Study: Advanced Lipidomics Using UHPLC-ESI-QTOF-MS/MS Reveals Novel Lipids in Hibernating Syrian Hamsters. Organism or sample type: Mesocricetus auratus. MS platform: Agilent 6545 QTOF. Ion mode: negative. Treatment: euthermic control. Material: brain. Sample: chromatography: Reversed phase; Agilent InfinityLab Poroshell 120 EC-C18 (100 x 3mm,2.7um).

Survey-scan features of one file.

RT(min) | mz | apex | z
2.55 | 349.274 | 2.7e3 | 1
2.55 | 628.361 | 8.0e2 | -
2.55 | 473.282 | 9.6e2 | -
2.56 | 631.244 | 1.9e3 | 1
2.56 | 505.194 | 1.5e3 | 1
2.56 | 439.208 | 1.1e3 | -
2.56 | 713.246 | 8.5e2 | -
2.57 | 411.230 | 4.7e3 | 1
2.57 | 549.241 | 3.9e3 | 1
2.57 | 711.457 | 3.9e3 | 1
2.57 | 388.211 | 3.2e3 | 1
2.57 | 285.221 | 2.3e3 | 1
2.57 | 231.212 | 2.0e3 | -
2.57 | 711.522 | 2.0e3 | 1
2.57 | 793.460 | 1.8e3 | 1
2.57 | 387.215 | 1.5e3 | -
2.57 | 875.463 | 1.2e3 | 1
2.57 | 723.541 | 1.2e3 | 1
2.57 | 483.213 | 9.4e2 | -
2.57 | 461.222 | 9.3e2 | -
2.57 | 493.233 | 8.6e2 | -
2.57 | 489.220 | 8.2e2 | -
2.57 | 765.429 | 7.3e2 | -
2.58 | 1224.233 | 5.5e3 | 1
2.58 | 529.400 | 4.1e3 | 1
2.58 | 325.214 | 3.0e3 | 1
2.58 | 301.304 | 2.8e3 | -
2.58 | 423.191 | 2.2e3 | 1
2.58 | 642.485 | 2.0e3 | 1
2.58 | 962.571 | 1.6e3 | 1
2.58 | 824.580 | 1.5e3 | 1
2.58 | 709.526 | 1.4e3 | 1
2.58 | 399.221 | 1.2e3 | -
2.58 | 502.293 | 1.2e3 | 1
2.58 | 361.191 | 1.1e3 | -
2.58 | 407.217 | 1.1e3 | -
2.58 | 955.676 | 9.0e2 | -
2.58 | 1044.573 | 8.5e2 | -
2.58 | 368.246 | 8.0e2 | -
2.59 | 369.242 | 3.7e3 | 1
2.59 | 880.567 | 3.6e3 | 1
2.59 | 303.944 | 2.8e3 | -
2.59 | 480.311 | 2.1e3 | 1
2.59 | 662.360 | 1.3e3 | 1
2.59 | 391.223 | 1.2e3 | -
2.59 | 410.234 | 1.2e3 | -
2.59 | 674.304 | 1.1e3 | 1
2.59 | 557.321 | 1.1e3 | -
2.59 | 405.210 | 9.5e2 | -
2.59 | 517.252 | 9.0e2 | -
2.59 | 609.179 | 8.9e2 | -
2.59 | 530.301 | 8.7e2 | -
2.59 | 579.343 | 7.7e2 | -
2.60 | 718.351 | 2.9e3 | 1
2.60 | 592.302 | 2.0e3 | 1
2.60 | 1049.678 | 1.4e3 | 1
2.60 | 521.210 | 1.0e3 | -
2.60 | 542.290 | 2.8e3 | 1
2.60 | 491.239 | 2.4e3 | 1
2.60 | 299.259 | 1.6e3 | 1
2.60 | 637.233 | 8.5e2 | -
2.61 | 800.354 | 1.2e3 | 1
2.61 | 658.330 | 9.3e2 | 1
2.61 | 555.231 | 8.3e2 | -
2.63 | 151.995 | 2.1e3 | -
2.64 | 526.293 | 5.9e3 | 1
2.64 | 608.297 | 8.2e2 | -
2.66 | 321.244 | 2.1e3 | 1
2.66 | 443.241 | 2.0e3 | 1
2.66 | 460.283 | 1.2e3 | -
2.66 | 377.216 | 1.2e3 | 1
2.66 | 395.239 | 1.1e3 | -
2.67 | 361.236 | 3.6e3 | -
2.67 | 407.316 | 1.5e3 | -
2.67 | 349.236 | 8.3e2 | -
2.68 | 560.295 | 2.0e3 | 1
2.68 | 698.286 | 1.2e3 | 1
2.68 | 401.239 | 8.0e2 | -
2.68 | 780.290 | 8.0e2 | -
2.69 | 534.281 | 4.6e3 | 1
2.69 | 616.284 | 2.6e3 | 1
2.69 | 642.297 | 1.0e3 | 1
2.69 | 638.265 | 8.0e2 | -
2.69 | 572.236 | 7.6e2 | -
2.70 | 430.296 | 3.9e3 | 1
2.70 | 291.232 | 1.2e3 | -
2.70 | 1006.009 | 1.2e3 | -
2.71 | 206.936 | 8.1e2 | -
2.75 | 528.309 | 2.8e3 | 1
2.75 | 514.324 | 9.3e2 | -
2.75 | 583.337 | 8.4e2 | -
2.76 | 517.254 | 2.4e3 | 1
2.76 | 606.356 | 2.1e3 | 1
2.76 | 826.370 | 2.0e3 | 1
2.76 | 663.249 | 1.2e3 | 1
2.76 | 581.247 | 1.1e3 | 1
2.76 | 1101.708 | 9.7e2 | 1
2.76 | 543.268 | 8.1e2 | -
2.76 | 908.373 | 8.1e2 | 1
2.76 | 625.273 | 7.4e2 | -
2.77 | 744.367 | 4.3e3 | 1
2.77 | 407.257 | 1.7e3 | 1
2.77 | 506.324 | 1.4e3 | 1
2.77 | 618.316 | 1.2e3 | -
2.77 | 700.320 | 1.2e3 | 1
2.77 | 621.239 | 1.0e3 | 1
2.77 | 804.304 | 8.7e2 | -
2.78 | 346.274 | 3.5e3 | 1
2.78 | 502.293 | 1.3e3 | -
2.78 | 684.347 | 9.2e2 | -
2.78 | 745.252 | 8.8e2 | -
2.79 | 382.296 | 4.1e3 | 1
2.80 | 370.296 | 9.6e2 | -
2.80 | 188.960 | 8.7e2 | -
2.80 | 172.998 | 7.6e2 | -
2.82 | 630.377 | 1.4e3 | 1
2.82 | 537.343 | 8.7e2 | -
2.84 | 110.007 | 1.2e3 | -
2.85 | 461.291 | 4.5e3 | 1
2.85 | 500.275 | 1.2e3 | -
2.85 | 624.252 | 7.9e2 | -
2.85 | 806.306 | 1.8e3 | 1
2.85 | 664.281 | 1.6e3 | 1
2.85 | 598.252 | 1.3e3 | -
2.85 | 957.594 | 1.1e3 | 1
2.85 | 979.576 | 9.9e2 | -
2.85 | 340.203 | 9.6e2 | -
2.85 | 387.274 | 8.2e2 | -
2.85 | 170.969 | 7.9e2 | -
2.85 | 702.237 | 7.6e2 | 1
2.85 | 582.278 | 7.4e2 | -
2.86 | 642.299 | 6.3e3 | 1
2.86 | 724.302 | 3.2e3 | 1
2.86 | 586.291 | 1.6e3 | 1
2.86 | 576.270 | 1.2e3 | 1
2.86 | 668.293 | 1.1e3 | -
2.86 | 680.255 | 9.2e2 | -
2.86 | 746.284 | 9.1e2 | 1
2.86 | 239.067 | 8.3e2 | -
2.86 | 888.308 | 7.8e2 | -
2.86 | 563.270 | 7.7e2 | -
2.86 | 784.239 | 7.6e2 | -
2.88 | 467.336 | 7.6e2 | 1
2.89 | 160.934 | 8.8e2 | -
2.89 | 396.901 | 7.9e2 | -
2.90 | 524.299 | 5.7e3 | 1
2.90 | 610.312 | 2.6e3 | 1
2.90 | 546.281 | 1.6e3 | 1
2.90 | 692.314 | 1.5e3 | 1
2.90 | 655.421 | 1.1e3 | 1
2.90 | 411.251 | 5.3e3 | 1
2.90 | 285.263 | 2.3e3 | -
2.90 | 493.254 | 1.5e3 | 1
2.90 | 575.258 | 8.5e2 | -
2.91 | 433.272 | 4.3e3 | 1
2.91 | 427.231 | 1.6e3 | 1
2.92 | 341.306 | 3.8e3 | 1
2.92 | 399.269 | 2.3e3 | -
2.92 | 513.354 | 8.8e2 | -
2.92 | 469.347 | 7.4e2 | 1
2.93 | 223.020 | 1.0e3 | -
2.93 | 437.245 | 8.3e2 | -
2.93 | 102.974 | 8.1e2 | -
2.94 | 437.290 | 6.0e3 | 1
2.95 | 364.960 | 1.2e3 | -
2.95 | 309.221 | 1.1e3 | -
2.95 | 143.991 | 1.2e3 | -
2.95 | 511.016 | 8.5e2 | -
2.95 | 468.943 | 7.7e2 | -
2.96 | 169.972 | 8.3e2 | -
2.97 | 347.010 | 1.7e3 | -
2.97 | 375.274 | 1.2e3 | -
2.99 | 387.252 | 2.1e3 | 1
2.99 | 550.315 | 8.8e2 | -
2.99 | 403.231 | 8.1e2 | -
3.00 | 446.963 | 1.0e3 | -
3.00 | 116.972 | 9.9e2 | -
3.03 | 425.283 | 1.1e3 | 1
3.04 | 285.222 | 1.3e3 | -
3.04 | 568.361 | 7.6e2 | -
3.05 | 407.315 | 1.8e3 | -
3.05 | 518.286 | 3.7e3 | 1
3.05 | 223.027 | 2.4e3 | -
3.05 | 600.288 | 1.5e3 | 1
3.05 | 239.062 | 1.4e3 | -
3.05 | 321.241 | 1.2e3 | -
3.05 | 682.291 | 8.2e2 | -
3.06 | 351.220 | 1.9e3 | 1
3.06 | 594.485 | 1.0e3 | 1
3.06 | 457.194 | 9.4e2 | -
3.06 | 393.267 | 8.5e2 | -
3.06 | 643.182 | 8.5e2 | -
3.06 | 796.509 | 8.4e2 | -
3.06 | 403.263 | 7.5e2 | -
3.07 | 533.454 | 5.5e3 | 1
3.07 | 615.458 | 4.8e3 | 1
3.07 | 1176.233 | 4.6e3 | 1
3.07 | 697.461 | 2.7e3 | 1
3.07 | 663.521 | 2.6e3 | 1
3.07 | 481.400 | 2.6e3 | 1
3.07 | 340.208 | 2.1e3 | 1
3.07 | 779.464 | 2.1e3 | 1
3.07 | 459.231 | 1.9e3 | -
3.07 | 363.230 | 1.8e3 | -
3.07 | 377.228 | 1.8e3 | 1
3.07 | 561.179 | 1.4e3 | -
3.07 | 541.234 | 1.4e3 | 1
3.07 | 661.526 | 1.3e3 | 1
3.07 | 295.225 | 1.3e3 | -
3.07 | 313.191 | 1.2e3 | -
3.07 | 707.235 | 1.0e3 | -
3.07 | 861.466 | 9.9e2 | 1
3.07 | 495.225 | 7.8e2 | -
3.08 | 501.242 | 5.7e3 | 1
3.08 | 583.245 | 3.6e3 | 1
3.08 | 305.215 | 1.8e3 | -
3.08 | 665.246 | 1.4e3 | 1
3.08 | 623.236 | 9.0e2 | -
3.08 | 102.974 | 7.7e2 | -
3.08 | 434.981 | 7.4e2 | -
3.09 | 675.542 | 1.6e3 | 1
3.09 | 413.222 | 1.1e3 | -
3.10 | 571.494 | 1.5e3 | -
3.10 | 375.275 | 3.9e3 | 1
3.12 | 413.290 | 1.3e3 | 1
3.14 | 504.309 | 9.8e2 | -
3.15 | 387.251 | 1.9e3 | 1
3.15 | 293.247 | 1.8e3 | -
3.15 | 305.022 | 1.5e3 | -
3.15 | 511.016 | 9.9e2 | -
3.15 | 593.020 | 7.3e2 | -
3.16 | 200.892 | 1.2e3 | -
3.16 | 554.515 | 1.0e3 | 1
3.16 | 1006.009 | 1.0e3 | -
3.17 | 298.274 | 2.4e3 | 1
3.20 | 790.311 | 1.8e3 | 1
3.20 | 648.285 | 1.5e3 | -
3.20 | 947.586 | 8.1e2 | -
3.20 | 730.288 | 7.9e2 | -
3.20 | 626.304 | 5.7e3 | 1
3.20 | 451.282 | 2.9e3 | 1
3.20 | 708.307 | 2.7e3 | 1
3.20 | 582.257 | 1.1e3 | -
3.20 | 925.604 | 1.1e3 | 1
3.20 | 560.275 | 1.1e3 | -
3.20 | 520.258 | 7.6e2 | -
3.20 | 872.314 | 7.4e2 | -
3.20 | 812.290 | 7.3e2 | -
3.21 | 570.295 | 1.6e3 | 1
3.21 | 652.299 | 1.0e3 | -
3.21 | 410.917 | 9.6e2 | -
3.22 | 580.530 | 1.6e3 | 1
3.24 | 848.539 | 9.2e2 | 1
3.24 | 766.535 | 8.7e2 | 1
3.24 | 472.337 | 7.6e2 | -
3.24 | 930.541 | 7.4e2 | 1
3.25 | 281.867 | 1.5e3 | -
3.25 | 493.319 | 7.7e2 | -
3.25 | 603.245 | 7.5e2 | -
3.25 | 582.377 | 3.0e3 | 1
3.25 | 567.250 | 1.5e3 | -
3.25 | 419.284 | 1.3e3 | 1
3.25 | 365.232 | 1.1e3 | -
3.25 | 367.231 | 9.7e2 | -
3.25 | 587.194 | 9.6e2 | 1
3.25 | 871.487 | 8.4e2 | -
3.25 | 955.485 | 7.9e2 | 1
3.26 | 609.260 | 4.3e3 | 1
3.26 | 507.416 | 3.9e3 | 1
3.26 | 689.537 | 3.2e3 | 1
3.26 | 831.495 | 3.0e3 | 1
3.26 | 347.257 | 2.5e3 | 1
3.26 | 282.956 | 1.5e3 | -
3.26 | 620.500 | 1.4e3 | 1
3.26 | 691.262 | 1.4e3 | 1
3.26 | 889.722 | 1.1e3 | 1
3.26 | 439.237 | 1.1e3 | -
3.26 | 461.228 | 9.6e2 | -
3.26 | 649.253 | 9.3e2 | 1
3.26 | 521.242 | 8.8e2 | -
3.26 | 421.209 | 8.8e2 | -
3.26 | 341.203 | 7.5e2 | -
3.27 | 749.492 | 5.7e3 | 1
3.27 | 1202.249 | 5.3e3 | 1
3.27 | 389.245 | 3.7e3 | 1
3.27 | 377.236 | 2.9e3 | 1
3.27 | 701.557 | 2.9e3 | 1
3.27 | 403.245 | 2.6e3 | 1
3.27 | 485.247 | 2.0e3 | 1
3.27 | 687.541 | 1.9e3 | 1
3.27 | 341.269 | 1.8e3 | 1
3.27 | 971.726 | 1.6e3 | 1
3.27 | 483.210 | 1.4e3 | -
3.27 | 789.484 | 1.3e3 | 1
3.27 | 913.496 | 1.3e3 | 1
3.27 | 388.249 | 1.1e3 | -
3.27 | 1053.729 | 1.1e3 | 1
3.27 | 553.251 | 1.0e3 | -
3.27 | 707.481 | 9.9e2 | -
3.27 | 491.322 | 9.7e2 | -
3.27 | 569.245 | 9.6e2 | -
3.27 | 683.464 | 9.3e2 | -
3.27 | 401.207 | 9.1e2 | -
3.27 | 1135.731 | 9.0e2 | 1
3.27 | 280.236 | 8.6e2 | -
3.27 | 565.213 | 7.5e2 | -
3.28 | 366.226 | 2.9e3 | -
3.28 | 471.249 | 1.6e3 | -
3.28 | 321.240 | 1.2e3 | -
3.28 | 393.253 | 8.6e2 | -
3.28 | 381.174 | 7.7e2 | -
3.28 | 543.232 | 7.4e2 | -
3.29 | 393.249 | 8.6e2 | -
3.29 | 408.919 | 8.5e2 | -
3.29 | 403.210 | 7.5e2 | -
3.30 | 635.502 | 2.8e3 | 1
3.30 | 717.505 | 1.3e3 | 1
3.30 | 463.325 | 8.8e2 | -
3.30 | 799.508 | 8.6e2 | 1
3.31 | 429.247 | 3.6e3 | 1
3.31 | 495.270 | 2.8e3 | 1
3.31 | 416.242 | 1.0e3 | -
3.31 | 659.276 | 1.0e3 | 1
3.31 | 739.553 | 9.2e2 | 1
3.31 | 1252.265 | 8.1e2 | 1
3.31 | 733.251 | 7.8e2 | -
3.32 | 577.272 | 1.5e3 | 1
3.32 | 439.260 | 1.2e3 | -
3.32 | 367.238 | 9.0e2 | -
3.33 | 656.561 | 2.3e3 | 1
3.35 | 329.046 | 1.8e3 | 1
3.35 | 324.290 | 5.2e3 | 1
3.35 | 487.064 | 3.2e3 | 1
3.35 | 485.068 | 2.3e3 | 1
3.35 | 557.108 | 1.9e3 | 1
3.35 | 608.557 | 1.1e3 | -
3.35 | 644.315 | 7.8e2 | -
3.36 | 562.312 | 1.4e3 | 1
3.37 | 360.267 | 1.0e3 | -
3.38 | 608.392 | 9.2e2 | 1
3.38 | 261.221 | 8.6e2 | -
3.39 | 611.525 | 4.5e3 | 1
3.39 | 377.268 | 1.3e3 | -
3.39 | 172.998 | 8.9e2 | -
3.39 | 585.509 | 3.8e3 | 1
3.39 | 613.540 | 3.2e3 | 1
3.39 | 375.272 | 2.7e3 | -
3.39 | 441.279 | 1.9e3 | -
3.39 | 395.278 | 1.7e3 | 1
3.39 | 423.270 | 1.6e3 | 1
3.39 | 376.274 | 1.2e3 | -
3.39 | 409.242 | 7.3e2 | -
3.40 | 599.524 | 1.2e3 | -
3.40 | 440.284 | 7.9e2 | -
3.40 | 374.275 | 7.8e2 | -
3.41 | 439.307 | 1.2e3 | -
3.41 | 600.528 | 7.8e2 | -
3.43 | 530.324 | 1.0e3 | -
3.43 | 102.974 | 8.8e2 | -
3.44 | 463.306 | 2.0e3 | 1
3.44 | 487.325 | 7.7e2 | 1
3.44 | 664.380 | 5.0e3 | 1
3.44 | 152.992 | 4.3e3 | -
3.44 | 746.383 | 2.3e3 | 1
3.44 | 519.274 | 1.0e3 | -
3.44 | 514.324 | 7.6e2 | -
3.45 | 319.263 | 4.1e3 | 1
3.45 | 555.259 | 1.2e3 | -
3.45 | 608.372 | 8.3e2 | -
3.46 | 396.218 | 2.9e3 | 1
3.46 | 111.004 | 2.4e3 | -
3.46 | 365.265 | 1.2e3 | 1
3.46 | 828.386 | 1.1e3 | 1
3.46 | 316.263 | 8.3e2 | -
3.47 | 506.324 | 2.1e3 | -
3.47 | 1006.009 | 1.2e3 | 1
3.48 | 450.298 | 1.1e3 | -
3.49 | 228.938 | 1.2e3 | -
3.49 | 327.290 | 8.9e2 | -
3.52 | 293.177 | 2.7e3 | 1
3.52 | 687.538 | 9.7e2 | -
3.53 | 423.271 | 6.2e3 | 1
3.53 | 291.199 | 6.0e3 | 1
3.53 | 599.525 | 5.6e3 | 1
3.53 | 391.232 | 4.5e3 | 1
3.53 | 726.318 | 3.3e3 | 1
3.53 | 441.276 | 2.2e3 | 1
3.53 | 319.230 | 2.1e3 | -
3.53 | 355.267 | 1.7e3 | -
3.53 | 808.321 | 1.6e3 | 1
3.53 | 265.147 | 1.6e3 | -
3.53 | 449.257 | 1.5e3 | 1
3.53 | 394.281 | 1.3e3 | -
3.53 | 351.251 | 1.3e3 | -
3.53 | 588.307 | 1.2e3 | 1
3.53 | 666.297 | 1.2e3 | 1
3.53 | 421.278 | 1.1e3 | -
3.53 | 443.260 | 1.1e3 | 1
3.53 | 320.234 | 8.8e2 | -
3.53 | 611.525 | 7.4e2 | 1
